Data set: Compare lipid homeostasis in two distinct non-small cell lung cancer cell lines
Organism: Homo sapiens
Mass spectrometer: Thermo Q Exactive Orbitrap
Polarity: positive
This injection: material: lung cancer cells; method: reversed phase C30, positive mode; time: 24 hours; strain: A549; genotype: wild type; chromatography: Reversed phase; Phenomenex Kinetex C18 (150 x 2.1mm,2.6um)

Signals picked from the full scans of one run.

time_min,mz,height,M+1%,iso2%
25.73,893.8765,1.2e6,61,108
25.73,897.8903,1.0e6,77,66
25.73,903.9103,9.7e5,66,92
25.73,889.8629,7.4e5,80,-
25.73,888.8600,4.6e5,-,-
25.73,1066.9487,3.4e5,84,-
25.73,724.7294,2.3e5,-,-
25.73,915.9509,2.0e5,-,-
25.74,399.1778,2.0e5,-,-
25.75,646.6317,4.1e5,-,-
25.75,847.6549,2.0e5,-,-
25.77,407.2832,1.2e6,-,-
25.77,1065.9443,4.7e5,-,-
25.77,507.3510,4.1e5,-,-
25.77,1063.9375,3.1e5,89,-
25.77,444.2802,2.0e5,-,-
25.77,801.7261,2.0e5,-,-
25.77,777.7197,1.9e5,-,-
25.80,772.6891,4.2e5,65,-
25.80,770.6802,2.2e5,-,-
25.80,548.9280,2.2e5,-,-
25.80,554.3480,2.0e5,-,-
25.81,1039.9338,2.9e5,95,-
25.83,1043.9518,7.4e5,58,33
25.83,1047.9580,2.3e5,-,-
25.84,786.7445,2.4e5,-,-
25.84,315.2527,1.9e5,-,-
25.84,539.3121,1.9e5,-,-
25.84,275.1639,1.9e5,-,-
25.84,433.3304,1.9e5,-,-
25.87,481.4433,2.2e5,-,-
25.88,998.9247,2.3e5,-,-
25.88,452.2431,2.0e5,-,-
25.88,1247.1658,1.9e5,-,-
25.90,1009.9657,2.2e5,-,-
25.92,815.7788,2.8e5,-,-
25.92,551.2404,2.1e5,-,-
25.92,1008.9646,2.0e5,-,-
25.94,797.7232,2.6e5,-,-
25.95,776.6849,2.1e5,-,-
25.97,1252.1422,2.0e5,-,-
25.98,1041.9344,4.2e5,-,-
25.98,1037.9205,2.6e5,74,-
25.98,1067.9581,2.1e5,-,-
25.98,651.6406,1.9e5,-,-
26.00,1042.9483,8.9e5,-,-
26.00,715.6330,2.5e5,-,-
26.00,799.7386,2.0e5,-,-
26.01,781.6924,2.2e5,-,-
26.01,941.8551,2.1e5,-,-
26.01,694.4965,1.9e5,-,-
26.02,506.3476,1.1e6,-,-
26.02,1040.9317,2.9e5,-,-
26.02,1026.9573,2.6e5,-,-
26.02,1069.9664,2.1e5,-,-
26.02,606.9704,1.9e5,-,-
26.04,674.5053,2.1e5,-,-
26.04,815.7358,2.1e5,-,-
26.05,1246.1627,2.0e5,-,-
26.07,791.7353,2.3e5,-,-
26.07,816.7175,2.2e5,-,-
26.07,555.2510,2.0e5,-,-
26.07,433.2778,2.0e5,-,-
26.08,463.3893,4.2e5,-,-
26.08,1014.9430,3.6e5,-,-
26.08,1045.9565,2.0e5,-,-
26.08,643.5783,2.0e5,-,-
26.08,1269.1436,2.0e5,-,-
26.08,847.6542,1.9e5,-,-
26.09,635.4886,2.6e5,-,-
26.11,867.8488,2.6e5,-,-
26.11,389.3816,2.0e5,-,-
26.14,773.7293,2.1e5,-,-
26.15,1056.9648,3.8e5,-,-
26.15,795.7080,2.5e5,-,-
26.15,919.8802,2.4e5,-,-
26.15,519.9075,2.1e5,-,-
26.15,565.5369,1.9e5,-,-
26.17,989.9213,8.3e5,85,103
26.17,993.9354,8.2e5,60,-
26.17,987.9166,3.0e5,-,-
26.17,643.6044,2.1e5,-,-
26.18,988.9201,4.6e5,-,-
26.19,1017.9467,4.1e5,59,97
26.19,1001.9645,4.1e5,-,-
26.19,709.6126,1.9e5,-,-
26.19,739.7446,1.9e5,-,-
26.19,433.3430,1.9e5,-,-
26.21,970.9317,6.9e5,-,-
26.21,960.8951,5.5e5,-,-
26.21,726.6868,5.1e5,-,-
26.21,999.9574,3.2e5,84,-
26.21,1021.9596,2.9e5,80,-
26.21,568.5658,2.3e5,-,-
26.21,408.3106,1.9e5,-,-
26.22,975.9469,8.0e5,67,72
26.22,971.9329,7.1e5,67,105
26.22,673.5889,6.9e5,56,-
26.22,969.9302,5.6e5,-,-
26.22,979.9615,4.9e5,69,64
26.22,722.5268,2.2e5,-,-
26.22,1007.9843,2.2e5,-,-
26.22,273.0966,2.0e5,-,-
26.24,997.9514,5.1e5,-,-
26.24,1003.9725,3.7e5,85,74
26.25,974.9444,6.9e5,-,-
26.25,961.8978,4.8e5,80,-
26.25,921.6997,2.0e5,-,-
26.27,1020.9569,3.6e5,-,-
26.27,1002.9686,2.3e5,-,-
26.28,998.9541,3.1e5,-,-
26.28,985.9830,2.3e5,-,-
26.28,697.5885,2.1e5,-,-
26.31,408.2855,2.5e5,-,-
26.31,1246.1627,2.2e5,-,-
26.32,945.9171,3.7e5,-,-
26.32,955.9502,3.6e5,66,-
26.32,724.7292,2.5e5,-,-
26.34,541.3356,7.8e5,-,-
26.34,942.9067,3.3e5,-,-
26.34,934.8795,3.3e5,-,-
26.35,949.9279,6.2e5,68,79
26.35,943.9108,3.3e5,95,-
26.35,812.7061,2.2e5,-,-
26.35,961.9723,2.0e5,-,-
26.36,957.9576,2.6e5,-,-
26.36,954.9481,2.3e5,-,-
26.36,651.6668,1.9e5,-,-
26.38,939.8971,5.0e5,71,88
26.39,946.9199,3.3e5,-,-
26.39,284.2661,1.9e5,-,-
26.41,953.9441,4.1e5,-,-
26.41,1014.9130,4.0e5,-,-
26.41,935.8825,3.0e5,-,-
26.41,283.1750,2.0e5,-,-
26.42,439.2306,2.6e5,-,-
26.42,777.7187,2.4e5,-,-
26.44,772.6940,3.1e5,-,-
26.44,433.3431,2.0e5,-,-
26.44,312.2531,1.9e5,-,-
26.45,937.8934,5.5e5,73,-
26.46,519.4051,2.6e5,-,-
26.46,674.5055,2.1e5,-,-
26.48,929.9346,2.7e5,-,-
26.48,773.6926,2.4e5,-,-
26.48,933.9483,2.4e5,63,-
26.48,913.8809,2.2e5,67,82
26.49,925.9216,3.2e5,73,91
26.49,923.9148,2.9e5,-,-
26.49,367.2688,2.0e5,-,-
26.51,936.8933,5.5e5,-,-
26.51,1014.9173,3.3e5,-,-
26.51,461.1933,2.6e5,-,-
26.51,1041.9385,2.0e5,-,-
26.52,433.2778,2.2e5,-,-
26.54,622.6323,2.5e5,-,-
26.54,1071.9817,2.0e5,-,-
26.55,577.4475,2.1e5,-,-
26.59,526.3166,3.8e5,-,-
26.61,1008.9614,2.7e5,84,-
26.61,791.7350,2.3e5,-,-
26.62,789.6125,2.4e5,-,-
26.62,979.9290,1.9e5,-,-
26.64,388.3782,6.0e5,-,-
26.64,776.6847,2.1e5,-,-
26.68,712.6712,4.5e5,-,-
26.68,816.7184,3.5e5,-,-
26.68,635.4893,2.4e5,-,-
26.69,1015.9215,3.0e5,-,-
26.69,577.4480,2.9e5,-,-
26.69,1000.8733,2.7e5,-,-
26.69,781.6923,2.3e5,-,-
26.69,715.6336,2.3e5,74,-
26.71,697.5877,2.3e5,-,-
26.71,466.3798,2.2e5,-,-
26.73,952.8891,3.4e5,-,-
26.73,996.9144,3.0e5,-,-
26.73,919.8812,2.4e5,-,-
26.73,465.4046,2.1e5,-,-
26.73,734.6969,1.9e5,-,-
26.75,1069.9668,3.5e5,64,99
26.75,1065.9525,2.6e5,-,-
26.75,643.6044,2.2e5,-,-
26.75,922.8779,1.9e5,-,-
26.76,1066.9566,3.3e5,86,64
26.76,1312.1913,3.1e5,-,-
26.78,998.9221,2.1e5,-,-
26.79,651.6405,2.1e5,-,-
26.80,577.9488,2.3e5,-,-
26.82,722.5262,2.6e5,-,-
26.82,1008.9619,2.3e5,-,-
26.82,1051.9784,2.3e5,-,-
26.82,920.8848,2.2e5,-,-
26.83,851.6207,2.0e5,-,-
26.85,860.6897,2.1e5,-,-
26.85,498.2849,2.0e5,-,-
26.88,1017.9526,1.0e6,-,-
26.88,875.6796,9.3e5,-,-
26.88,574.3167,9.2e5,-,-
26.88,1014.9462,7.1e5,51,-
26.88,217.0179,4.7e5,-,-
26.88,799.7392,2.2e5,-,-
26.88,635.4894,2.1e5,-,-
26.89,1019.9596,8.4e5,77,76
26.89,815.7353,2.2e5,-,-
26.89,674.5914,2.2e5,-,-
26.90,1046.9791,2.1e5,-,-
26.90,688.6055,1.9e5,-,-
26.92,1018.9577,6.6e5,-,-
26.92,1023.9752,5.7e5,68,65
26.92,1034.0111,3.0e5,-,-
26.92,537.5062,2.9e5,-,-
26.92,1029.9947,2.4e5,100,97
26.92,962.7356,2.4e5,-,-
26.93,484.2695,4.1e5,-,-
26.93,1016.9518,3.1e5,-,-
26.93,724.7295,2.2e5,-,-
26.93,919.8812,2.1e5,-,-
26.93,338.1748,2.1e5,-,-
26.93,330.1624,2.0e5,-,-
26.93,415.3318,1.9e5,-,-
26.95,1001.9703,6.2e5,75,-
26.95,997.9576,5.6e5,85,90
26.95,777.7198,2.6e5,-,-
26.95,309.2268,2.2e5,-,-
26.96,801.7262,2.1e5,-,-
26.96,695.6939,2.0e5,-,-
26.96,275.1640,2.0e5,-,-
26.98,993.9435,8.4e5,90,93
26.98,991.9369,7.6e5,86,-
26.98,565.0834,6.3e5,-,-
26.98,988.9278,5.6e5,54,68
26.98,648.6482,4.4e5,-,-
26.98,797.7234,2.7e5,-,-
26.98,1009.9992,2.6e5,-,-
26.98,674.5055,2.5e5,-,-
26.98,723.7087,2.2e5,-,-
26.98,239.1487,1.9e5,-,-
26.98,1012.0051,1.9e5,-,-
26.99,1003.9788,6.6e5,96,98
26.99,1000.9677,5.7e5,-,-
26.99,643.6047,2.7e5,-,-
27.02,802.7023,2.5e5,-,-
27.02,715.6334,2.4e5,-,-
27.02,773.7311,2.0e5,-,-
27.03,941.8553,2.8e5,-,-
27.03,433.3305,2.2e5,-,-
27.03,1000.8741,1.9e5,-,-
27.05,519.4055,3.5e5,-,-
27.06,987.9953,2.7e5,-,-
27.06,479.3198,2.7e5,-,-
27.06,606.4684,2.6e5,-,-
27.06,673.5294,1.9e5,-,-
27.08,985.9878,3.3e5,-,-
27.08,732.5460,2.5e5,-,-
27.08,724.7298,2.1e5,-,-
27.10,613.5670,2.6e5,-,-
27.12,645.6288,7.6e5,-,-
27.12,815.7792,2.1e5,-,-
27.15,919.8814,2.0e5,-,-
27.16,974.9513,2.6e5,-,-
27.17,967.9264,4.4e5,66,102
27.17,738.7447,3.5e5,-,-
27.19,975.9543,4.6e5,82,104
27.19,979.9688,4.5e5,82,81
27.19,962.9111,4.2e5,-,-
27.19,554.3480,1.9e5,-,-
27.22,966.9207,5.4e5,-,-
27.22,973.9485,3.9e5,-,-
27.22,972.9456,3.7e5,-,-
27.22,971.9419,3.6e5,-,-
27.23,970.9382,2.8e5,-,-
27.25,483.2714,2.3e5,-,-
27.25,433.3431,2.1e5,-,-
27.25,498.2850,1.9e5,-,-
27.27,722.5269,2.5e5,-,-
27.27,674.5053,2.3e5,-,-
27.29,734.6963,2.6e5,-,-
27.29,297.2898,1.9e5,-,-
27.30,897.6547,3.0e5,-,-
27.30,577.4474,3.0e5,-,-
27.30,816.7180,2.8e5,-,-
27.30,951.9460,2.5e5,75,99
27.30,982.9794,2.5e5,-,-
27.30,962.7351,2.2e5,-,-
27.30,674.5915,1.9e5,-,-
27.32,490.3846,2.8e5,-,-
27.32,955.9588,2.7e5,-,-
27.32,1000.8737,2.5e5,-,-
27.32,851.6202,2.1e5,-,-
27.32,696.6485,1.9e5,-,-
27.33,1026.9554,2.1e5,-,-
27.33,960.9754,2.1e5,-,-
27.35,801.7266,2.2e5,-,-
27.35,1246.1617,2.0e5,-,-
27.35,959.9732,1.9e5,-,-
27.35,444.2801,1.9e5,-,-
27.36,386.1960,2.9e5,-,-
27.36,275.1639,2.0e5,-,-
27.39,609.5929,2.7e5,-,-
27.39,936.8954,2.3e5,-,-
27.39,443.1828,2.0e5,-,-
27.39,384.2073,1.9e5,-,-
27.40,427.2090,2.0e5,-,-
27.43,444.2794,1.9e5,-,-
27.46,950.9177,2.0e5,-,-
27.47,773.7312,2.5e5,-,-
27.49,851.6205,1.9e5,-,-
27.50,698.6472,6.9e5,-,-
27.50,492.4047,2.4e5,-,-
27.50,694.4963,2.0e5,-,-
27.52,679.6705,2.7e5,-,-
27.52,695.6941,2.3e5,-,-
27.52,384.2744,2.0e5,-,-
27.52,813.7169,1.9e5,-,-
27.53,1014.9467,3.5e5,-,-
27.53,1008.9629,2.3e5,-,-
27.53,452.2431,2.3e5,-,-
27.53,577.9491,2.1e5,-,-
27.53,802.7036,2.1e5,-,-
27.53,542.3384,1.9e5,-,-
27.54,481.4433,2.0e5,-,-
27.56,830.7708,2.6e5,-,-
27.56,539.3119,1.9e5,-,-
27.56,905.6978,1.9e5,-,-
27.57,402.3567,2.6e5,-,-
27.57,773.6917,2.1e5,-,-
27.60,498.3997,3.3e5,-,-
27.60,712.6425,2.4e5,-,-
27.60,1009.9677,2.3e5,-,-
27.60,674.5915,2.1e5,-,-
27.63,738.7450,2.9e5,-,-
27.63,919.8806,1.9e5,-,-
27.66,743.7214,2.0e5,-,-
27.67,786.7439,3.0e5,-,-
27.69,940.8511,7.9e5,45,-
27.69,757.6983,2.9e5,-,-
27.69,694.4973,2.2e5,-,-
27.69,1032.0087,2.0e5,85,104
27.69,444.2802,2.0e5,-,-
27.70,606.4680,3.1e5,-,-
27.70,781.6925,2.7e5,-,-
27.70,1036.0219,2.7e5,-,-
27.70,784.7302,2.3e5,-,-
27.70,1027.9969,2.1e5,-,-
27.70,457.2413,1.9e5,-,-
27.71,847.6545,2.2e5,-,-
27.73,465.3768,9.7e5,-,-
27.73,697.5889,2.3e5,-,-
27.74,715.5986,3.0e5,-,-
27.74,773.7311,2.4e5,-,-
27.74,791.7346,2.2e5,-,-
27.74,674.6194,2.0e5,-,-
27.74,548.9284,1.9e5,-,-
27.76,635.4889,2.7e5,-,-
27.76,239.1487,2.2e5,-,-
27.76,674.5054,1.9e5,-,-
27.76,344.2278,1.9e5,-,-
27.76,470.3323,1.9e5,-,-
27.77,651.6406,2.5e5,-,-
27.77,705.6615,1.9e5,-,-
27.79,789.6124,3.3e5,-,-
27.79,812.7058,2.1e5,-,-
27.80,712.6425,2.3e5,-,-
27.80,1041.9282,2.2e5,-,-
27.80,1269.1420,2.0e5,-,-
27.81,962.7349,2.5e5,-,-
27.81,720.6215,2.2e5,-,-
27.87,1016.9591,2.8e5,-,-
27.87,777.7200,2.3e5,-,-
27.87,555.2514,2.2e5,-,-
27.87,847.6543,2.1e5,-,-
27.89,1019.9690,4.4e5,84,108
27.89,408.3105,2.0e5,-,-
27.90,1023.9830,6.2e5,64,68
27.90,1017.9621,3.5e5,-,-
27.90,1032.0100,3.3e5,-,-
27.90,1027.9985,3.2e5,-,-
27.90,424.2117,2.3e5,-,-
27.90,919.8801,2.1e5,-,-
27.91,1036.0252,2.4e5,67,-
27.91,1246.1625,2.4e5,-,-
27.91,722.5267,2.2e5,-,-
27.93,1034.0210,2.0e5,-,-
27.94,643.6045,2.9e5,-,-
27.94,1030.0000,2.8e5,99,-
27.94,720.5110,2.2e5,-,-
27.94,755.7427,2.0e5,-,-
27.94,593.5688,2.0e5,-,-
27.96,1035.0261,2.4e5,-,-
27.96,1038.0348,2.0e5,-,-
27.97,937.6949,2.7e5,-,-
27.97,1026.9969,2.1e5,-,-
27.97,273.0966,2.0e5,-,-
27.97,269.2475,1.9e5,-,-
27.97,998.9230,1.9e5,-,-
27.99,1005.9941,5.8e5,79,104
27.99,993.9510,5.2e5,93,90
27.99,1004.9896,4.6e5,-,-
27.99,1010.0088,4.5e5,77,103
